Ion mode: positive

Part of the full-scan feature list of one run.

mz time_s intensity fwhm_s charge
1594.361 292 2.1e1 3 -
121.124 292 5.1e0 6 -
826.163 293 2.8e1 4 -
774.501 293 2.6e1 4 -
186.961 293 2.5e1 3 -
385.140 294 3.9e1 4 -
348.095 294 1.7e1 3 -
785.192 294 1.3e1 4 -
386.150 294 8.7e0 4 -
182.992 294 2.3e1 11 -
115.968 294 1.1e1 3 -
128.959 295 4.1e1 5 -
185.992 295 1.1e1 4 -
117.966 296 6.1e0 4 -
225.085 296 1.6e1 4 -
241.899 296 7.1e0 4 -
155.005 297 3.6e1 7 -
172.004 297 6.1e0 5 -
712.243 297 9.1e0 4 -
159.982 298 7.5e0 4 -
273.179 299 1.4e1 6 -
100.510 299 1.0e1 6 -
671.203 299 3.4e1 4 -
700.187 299 1.2e1 6 -
534.218 299 6.1e0 5 -
158.008 300 1.4e1 11 -
624.292 300 1.4e1 4 -
143.959 300 9.1e0 4 -
772.240 300 1.8e1 5 -
110.022 301 1.6e1 16 -
595.179 301 2.9e1 7 -
139.032 301 6.1e0 3 -
128.960 302 3.2e1 3 -
114.973 302 8.4e0 4 -
655.204 303 3.1e1 3 -
597.175 303 6.1e0 6 -
186.965 303 2.6e1 5 -
569.329 303 2.4e1 4 2
589.203 303 2.4e1 2 -
155.008 304 3.5e1 11 -
